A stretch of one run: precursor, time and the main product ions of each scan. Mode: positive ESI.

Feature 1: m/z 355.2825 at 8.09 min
mass;abundance
355.281;100
331.309;35
125.135;24
331.262;23
313.293;23
278.272;20
220.227;20
207.115;19
97.068;17
117.074;17
131.090;17
349.309;17
353.247;16
127.095;16
265.238;16
185.997;15
207.089;14
332.302;14
188.074;13
226.258;13
353.312;12
336.304;11
285.255;11
333.300;10
117.108;6
331.379;4

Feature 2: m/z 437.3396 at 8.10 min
mass;abundance
437.342;100
267.159;8
163.074;7
435.207;7
203.175;7
141.121;6
213.109;6
179.102;5
145.121;5
241.154;5
420.360;5
281.186;5
284.237;5
235.169;5
95.051;5
335.214;5
419.378;5
163.106;5
205.176;5
221.131;5
265.208;5
423.162;5
334.207;4
435.275;4
281.160;4
421.374;4
179.909;4
421.413;4

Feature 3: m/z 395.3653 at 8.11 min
mass;abundance
395.364;100
393.280;88
393.308;54
301.285;34
97.099;34
159.121;34
110.101;29
257.229;29
247.244;27
215.181;25
133.084;24
393.043;23
96.091;22
95.049;21
152.062;21
378.349;21
393.343;21
187.153;20
275.278;20
253.159;20
297.249;20
257.180;19
377.294;19
200.152;18
159.105;18
329.257;18
375.301;18
145.095;18

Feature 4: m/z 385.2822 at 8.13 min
mass;abundance
385.281;100
245.126;23
246.132;5
104.973;4
383.303;3
161.143;3
74.989;2
367.297;2
287.160;2
319.248;2
109.082;2
349.329;1
255.185;1
365.304;1
241.200;1
162.145;1
195.209;1
189.108;1
263.134;1
383.652;1
245.062;1
245.745;1
366.846;1
383.093;1
367.326;1
267.260;1

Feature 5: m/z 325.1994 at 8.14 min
mass;abundance
241.187;100
309.133;65
323.151;57
90.971;56
199.092;50
227.181;47
243.215;47

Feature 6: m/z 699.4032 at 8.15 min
mass;abundance
337.103;100
338.104;18
339.107;2

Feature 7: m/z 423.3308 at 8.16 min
mass;abundance
385.284;100
385.226;16
421.347;14
141.164;12
423.325;12
421.311;11
223.148;11
224.147;7
205.171;7
177.166;6
189.170;6
85.099;6
245.113;6
215.175;6
217.189;5
269.228;5
191.179;5
207.182;5
81.034;5
175.153;5
205.203;5
121.097;4
147.123;4
180.993;4
107.081;4
211.160;4
321.102;4
253.213;4

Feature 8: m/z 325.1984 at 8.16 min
mass;abundance
325.198;100
285.282;80
267.263;14
185.117;13
267.241;12
97.095;11
286.278;10
109.098;10
123.115;9
303.267;9
323.237;9
199.141;9
109.004;9
111.114;9
177.146;9
95.080;9
141.160;8
115.080;7
249.265;7
268.261;7
213.157;6
227.146;5
229.214;4
323.178;4
267.898;2

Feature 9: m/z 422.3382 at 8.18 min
mass;abundance
141.166;100
223.144;74
85.102;41
407.365;39
363.299;37
364.308;29
142.166;24
82.991;21
422.337;19
293.117;18
95.083;17
141.132;15
217.170;15
205.187;15
177.169;14
364.260;14
217.193;13
241.153;12
191.172;12
285.245;12
223.093;12
189.164;11
257.229;11
109.107;11
123.120;10
155.176;10
245.224;10
243.213;10

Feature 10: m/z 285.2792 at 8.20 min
mass;abundance
97.103;100
231.215;93
153.173;88
216.920;82
201.191;63
117.088;41

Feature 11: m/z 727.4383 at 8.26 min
mass;abundance
365.135;100
366.134;21
363.308;14
223.146;14
223.125;9
725.522;9
141.165;6
365.059;6
337.099;5
724.543;4
203.104;4
251.150;4
399.308;3
367.140;3
375.191;3
196.090;3
207.180;3
709.569;3
368.293;3
407.311;3
265.024;3
639.509;3
148.938;3
209.124;3
653.502;3
277.156;3
173.106;2
539.377;2

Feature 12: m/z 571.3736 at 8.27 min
mass;abundance
571.371;100
431.211;22
367.251;11
569.433;8
306.076;3
368.247;3
569.357;2
261.101;2
445.213;2
367.205;2
305.076;2
423.369;2
271.239;2
183.098;2
551.401;2
432.155;2
568.349;2
281.244;2
295.180;1
568.436;1
349.280;1
569.529;1
315.232;1
331.143;1
426.338;1
158.056;1
99.048;1
436.336;1

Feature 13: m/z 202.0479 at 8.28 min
mass;abundance
202.044;100
95.083;22
141.939;12

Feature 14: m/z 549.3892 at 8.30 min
mass;abundance
265.085;100
327.237;84
549.386;81
409.232;70
111.045;61
405.250;57
255.183;56
137.033;55
193.022;51
277.227;39
115.018;36
223.097;36
251.132;34
241.210;33
547.387;33
177.125;32
223.154;31
255.218;31
406.246;31
141.165;28
255.157;28
147.059;27
267.082;27
197.131;26
231.215;26
237.151;25
283.130;25
175.115;25

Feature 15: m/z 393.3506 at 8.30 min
mass;abundance
296.243;100
269.239;94
171.119;92
363.283;87
113.003;86
161.136;79
295.229;71
251.046;70
125.131;69
159.121;66
109.098;63
107.077;62
83.083;60
81.066;59
391.208;57
254.146;56
268.126;56
249.173;54
193.185;52
132.077;51
207.191;50
225.107;50
377.237;50
277.270;49
243.201;46
290.301;46
139.159;44
241.190;44

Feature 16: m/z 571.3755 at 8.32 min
mass;abundance
571.372;100
431.219;24
367.240;8
569.441;6
432.218;5
569.407;3
368.243;2
217.106;2
305.065;2
569.357;2
295.185;2
297.244;1
433.236;1
446.221;1
245.106;1
325.248;1
245.127;1
301.188;1
445.207;1
306.072;1
171.125;1
551.372;1
433.203;1
211.144;1
551.510;1
269.224;1
223.097;1
350.239;1

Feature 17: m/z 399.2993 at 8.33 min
mass;abundance
399.296;100
397.383;28
397.321;14
105.071;12
221.212;11
162.138;11
85.103;11
245.130;11
175.134;10
135.115;10
213.137;10
203.157;9
193.148;9
118.872;9
175.156;8
245.046;8
379.241;8
259.136;8
187.027;8
231.121;8
171.116;7
210.049;7
154.074;7
109.108;7
175.115;7
111.106;7
237.252;7
189.117;6

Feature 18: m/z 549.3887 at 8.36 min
mass;abundance
295.229;100
277.218;69
327.225;57
327.257;54
547.403;49
337.099;41
265.073;39
179.140;37
406.248;36
227.200;35
171.118;34
295.175;30
109.098;30
177.119;30
173.125;28
195.121;27
255.188;27
409.183;27
411.365;27
201.093;26
239.251;26
95.084;25
241.186;25
328.244;25
405.233;25
342.264;24
123.087;24
213.148;24

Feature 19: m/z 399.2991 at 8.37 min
mass;abundance
399.299;100
397.331;12
245.121;10
397.363;7
280.049;6
111.113;5
255.150;5
255.220;5
173.118;5
174.131;5
295.891;4
384.324;4
183.107;4
241.008;4
379.265;4
114.142;4
381.319;4
109.096;4
205.171;4
363.379;4
248.181;3
203.166;3
261.264;2
339.301;2
137.135;2
221.199;1
201.103;1

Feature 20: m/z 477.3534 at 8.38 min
mass;abundance
477.349;100
413.272;12
475.331;11
217.126;10
429.376;9
229.059;9
177.152;8
180.110;8
143.073;7
445.375;7
103.128;7
159.118;7
265.132;5
438.313;5

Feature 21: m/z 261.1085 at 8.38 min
mass;abundance
261.109;100
220.138;8

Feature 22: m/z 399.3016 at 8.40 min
mass;abundance
399.297;100
397.380;19
338.343;14
159.119;9
338.305;8
381.305;6
93.070;6
248.236;5
85.105;5
215.156;5
217.209;5
215.171;5
219.217;5
361.314;5
200.153;5
164.172;5
209.107;5
383.372;5
397.344;4
201.161;4
269.267;4
134.102;4
135.116;4
321.302;4
205.151;4
181.149;4
228.182;4
177.161;3

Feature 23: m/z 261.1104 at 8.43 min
mass;abundance
261.111;100
118.857;6

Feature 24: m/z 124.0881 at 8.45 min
mass;abundance
124.088;100
123.959;10
124.063;10

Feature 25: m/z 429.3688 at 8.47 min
mass;abundance
427.348;100
429.366;84
411.364;33
97.068;25
289.220;21
107.089;20
83.088;20
427.241;20
189.129;17
192.171;17
383.360;17
175.148;16
184.118;15
187.100;15
269.189;14
109.100;13
251.178;13
183.125;12
201.155;12
271.177;12
273.241;12
195.102;12
410.335;12
370.366;12
413.322;12
368.346;11
414.394;11
327.015;11

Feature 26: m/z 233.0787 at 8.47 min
mass;abundance
233.075;100
233.015;9
232.857;6
233.149;5
232.156;5

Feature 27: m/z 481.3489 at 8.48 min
mass;abundance
481.348;100
479.356;22
426.237;17
204.926;16
279.211;14
163.095;11
239.223;11
327.205;9
207.098;9
191.130;9
441.266;9
222.912;8
449.292;7
479.271;7
380.392;7
359.317;6
464.353;6
251.159;6
425.382;6
463.245;6
372.275;5
356.145;5
424.382;5
425.271;5
463.402;4
236.108;4
301.089;3
479.457;2

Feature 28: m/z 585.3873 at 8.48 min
mass;abundance
585.387;100
445.236;14
381.264;11
583.441;8
583.476;8
446.241;5
445.166;4
363.259;4
431.212;4
199.156;4
341.271;4
155.105;3
143.055;3
161.134;3
331.187;3
283.175;3
426.355;3
432.209;3
381.191;3
281.238;3
213.131;3
184.147;3
411.342;3
163.109;2
565.395;2
285.224;2
479.264;2
237.215;2

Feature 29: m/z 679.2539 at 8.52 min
mass;abundance
365.130;100
337.101;63
366.134;19
338.084;10
677.415;10
337.047;8
677.451;8
448.288;7
119.105;7
447.287;7
389.254;6
407.352;6
160.105;6
676.506;5
520.340;5
111.095;5
365.018;5
367.136;5
260.124;5
386.221;5
503.309;5
551.314;5
124.078;4
368.154;4
423.117;4
234.174;4
262.110;4
97.077;4

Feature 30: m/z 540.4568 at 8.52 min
mass;abundance
540.452;100
138.095;25
109.100;15
189.150;14
202.041;13
211.123;11
282.282;11
157.094;11
256.243;11
151.100;10
299.319;10
384.378;10
293.212;10
233.057;10
354.238;9
522.430;9
321.242;9
522.312;9
207.101;8
251.137;8
538.388;8
538.463;8
486.422;8
203.103;7
205.136;7
213.101;7
397.275;7
423.375;7

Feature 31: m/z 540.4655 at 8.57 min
mass;abundance
537.530;100
174.114;95
410.244;93
129.096;80
141.088;72
255.048;70
184.128;57
520.434;57
282.233;56
212.136;50
485.313;49
283.278;47
405.356;46
281.268;45
342.264;42
521.381;41
536.864;38
261.145;37
405.256;36
471.251;34
179.111;33
522.455;30
526.450;30
253.121;29
537.486;28
538.414;28
506.447;27
423.245;25

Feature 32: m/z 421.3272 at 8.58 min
mass;abundance
421.332;100
217.161;19
405.344;19
231.155;12
293.172;10
173.129;10
199.003;9
85.107;9
259.200;8
403.390;8
210.129;8
95.076;8
321.135;8
213.119;7
293.120;7
207.109;7
257.195;7
286.231;7
173.109;6
218.148;6
119.092;6
121.098;6
312.247;6
125.098;6
246.098;6
328.233;6
405.277;5
237.023;5

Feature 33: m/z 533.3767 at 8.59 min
mass;abundance
533.378;100
531.371;19
185.118;6
265.081;6
448.321;5
387.245;4
405.220;4
107.089;4
463.400;4
250.113;4
407.303;4
367.243;4
391.238;4
157.124;4
246.989;4
201.115;3
249.109;3
371.327;3
268.201;3
531.146;3
341.038;3
359.223;3
169.047;2
277.215;2
361.233;2
516.412;2
357.060;2
487.362;2

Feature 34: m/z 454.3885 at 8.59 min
mass;abundance
454.383;100
436.358;47
436.390;40
413.305;32
196.137;31
413.334;26
437.397;24
439.321;23
418.376;23
406.361;22
452.205;22
406.712;21
407.364;20
297.264;19
343.156;19
175.010;18
408.374;18
413.259;16
437.361;16
230.996;16
210.150;16
279.147;15
413.169;14
284.095;13
452.305;13
167.115;13
185.040;13
282.276;13

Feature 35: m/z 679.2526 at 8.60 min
mass;abundance
365.134;100
337.100;58
677.426;29
366.139;26
365.081;22
677.463;22
399.236;15
113.095;13
175.127;12
353.209;12
397.308;12
237.139;12
677.530;12
338.111;11
354.308;11
97.104;11
496.326;11
487.345;10
253.124;10
663.480;10
161.134;10
503.413;10
647.217;10
346.125;9
621.410;9
191.094;9
653.389;9
675.404;9

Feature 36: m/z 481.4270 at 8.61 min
mass;abundance
281.248;100
479.377;65
151.104;57
213.146;56
162.130;55
154.173;50
125.068;48
142.129;46
203.179;46
147.118;40
197.156;40
156.140;39
217.120;39
461.349;37
345.215;36
297.236;34
197.112;34
463.405;33
179.127;30
183.157;30
263.207;30
307.303;30
197.191;29
305.246;28
478.338;27
429.403;26
437.291;25
479.315;24

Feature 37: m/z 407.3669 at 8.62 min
mass;abundance
407.368;100
405.313;24
217.197;22
161.911;21
241.204;20
201.162;19
203.173;17
299.272;16
161.136;15
95.085;14
223.133;14
243.203;13
187.135;12
229.206;12
269.169;12
119.080;11
371.224;11
271.232;11
204.119;10
255.219;10
269.215;10
405.274;10
257.234;10
215.171;9
388.273;9
178.158;9
255.182;9
138.138;9

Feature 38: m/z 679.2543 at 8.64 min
mass;abundance
365.136;100
337.105;37
677.492;14
366.137;13
338.098;9
676.478;8
365.062;6
335.138;6
384.338;5
175.113;5
193.098;5
91.056;4
205.163;4
619.378;4
270.243;4
323.260;4
364.817;4
345.180;4
677.393;4
255.170;4
367.135;4
447.220;4
621.393;4
341.211;4
467.801;4
261.029;3
455.353;3
658.414;3

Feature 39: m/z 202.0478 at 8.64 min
mass;abundance
202.050;100
172.173;17
123.081;16
157.979;15
174.053;10

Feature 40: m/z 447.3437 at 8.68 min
mass;abundance
447.348;100
411.359;40
445.222;28
393.337;23
412.374;18
315.099;16
177.155;16
173.132;16
159.122;12
445.180;11
135.114;10
199.148;10
98.100;10
429.364;10
259.034;9
187.162;9
171.111;9
428.340;9
157.101;8
394.373;8
185.145;8
291.197;8
316.094;8
161.133;7
179.057;7
233.213;7
267.206;7
239.178;7

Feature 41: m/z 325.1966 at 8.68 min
mass;abundance
265.236;100
231.212;57
269.132;54
323.302;48
169.107;40
322.078;39

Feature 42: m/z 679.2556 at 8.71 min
mass;abundance
365.138;100
337.103;68
366.130;24
175.127;11
366.090;11
337.069;10
677.460;9
676.442;9
677.414;8
677.514;8
397.294;7
676.487;7
267.156;7
337.343;7
338.109;6
353.259;6
181.157;6
603.372;6
662.500;6
169.091;6
676.527;6
677.560;6
621.370;5
253.245;5
364.777;5
392.257;5
507.377;5
262.223;5

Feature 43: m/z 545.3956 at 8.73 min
mass;abundance
545.390;100
265.080;28
405.236;26
185.110;13
406.239;9
266.085;7
291.183;6
247.065;4
361.230;4
279.229;4
255.225;4
226.210;4
397.389;4
203.174;3
337.106;3
185.086;3
391.222;3
405.155;3
267.078;3
526.421;3
147.102;3
253.193;3
352.263;3
543.622;3
209.107;3
291.221;3
397.698;3
280.234;2

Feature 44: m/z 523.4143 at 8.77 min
mass;abundance
383.251;100
243.103;88
244.105;35
243.072;22
187.035;21
145.112;20
521.422;19
89.057;18
243.034;14
520.450;11
521.359;9
384.255;9
177.115;9
121.055;8
188.037;8
134.836;7
245.093;7
164.087;7
242.213;7
236.133;7
420.236;7
98.974;7
173.134;7
297.119;7
369.249;6
383.159;6
224.205;6
293.210;6

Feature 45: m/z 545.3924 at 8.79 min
mass;abundance
545.391;100
405.236;23
265.081;19
185.110;6
406.234;5
266.091;2
405.111;1
266.065;1
407.238;1
543.372;1
337.123;1
199.174;1
267.073;1
543.418;1
213.182;1
92.060;1
186.104;1

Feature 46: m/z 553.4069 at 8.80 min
mass;abundance
553.405;100
551.467;4
165.125;3
167.102;3
550.435;3
211.121;3
551.641;3
551.340;2
353.263;2
251.196;2
279.244;2
295.230;2
550.471;2
156.098;2
265.262;2
305.156;2
90.925;2
536.350;2
395.325;2
269.212;2
536.403;2
451.344;2
267.166;2
173.119;2
151.118;2
188.072;2
319.279;2
551.426;2

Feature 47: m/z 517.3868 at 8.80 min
mass;abundance
233.109;100
175.012;73
477.309;39
109.031;14
155.011;14
118.087;14
171.142;13
234.129;13
477.231;13
337.151;13
474.446;13
315.190;12
176.020;12
234.073;12
249.184;12
491.270;11
212.138;11
241.199;10
456.065;10
174.978;10
514.371;10
249.120;10
315.140;9
478.269;9
290.194;9
378.150;9
483.406;9
401.309;8

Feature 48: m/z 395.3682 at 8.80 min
mass;abundance
393.341;100
395.372;68
159.125;40
241.202;35
127.041;29
173.133;29
189.166;28
109.092;26
114.139;25
150.124;25
316.314;24
255.213;21
211.053;20
282.214;20
183.112;20
377.271;19
141.155;19
107.088;18
123.120;18
172.121;17
315.201;17
336.273;17
131.094;16
149.124;14
199.141;14
284.251;14
179.109;13
360.244;10

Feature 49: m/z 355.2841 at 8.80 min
mass;abundance
97.098;100
353.291;79
337.322;60
352.965;58
281.164;57
295.307;35

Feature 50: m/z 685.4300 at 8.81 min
mass;abundance
685.425;100
233.155;15
117.090;13
682.531;12
175.140;12
683.504;12
362.279;8
388.208;8
383.132;7
483.355;7
683.461;6
683.585;6
682.436;6
177.135;6
175.110;6
236.099;6
411.352;6
101.094;6
137.094;6
195.157;6
261.106;6
309.214;6
133.080;5
466.321;5
609.492;5
230.138;5
195.958;5
664.461;5

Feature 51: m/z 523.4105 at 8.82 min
mass;abundance
243.098;100
383.256;42
187.036;33
145.122;32
384.263;10
189.032;8
169.023;7
125.000;7
113.095;7
98.987;6
98.975;6
146.119;6
171.142;6
98.965;6
386.257;5
172.125;5
101.099;5
504.358;5
100.988;5
382.366;5
91.050;5
188.029;5
521.472;5
281.172;4
521.427;4
504.421;4
89.061;4
224.182;4

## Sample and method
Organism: Homo sapiens
Acquired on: maXis
Extract: 80% methanol
Treatment: decomposition of donor body outdoors
Method: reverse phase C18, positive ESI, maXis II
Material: skin swab
Clinical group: deceased
Title: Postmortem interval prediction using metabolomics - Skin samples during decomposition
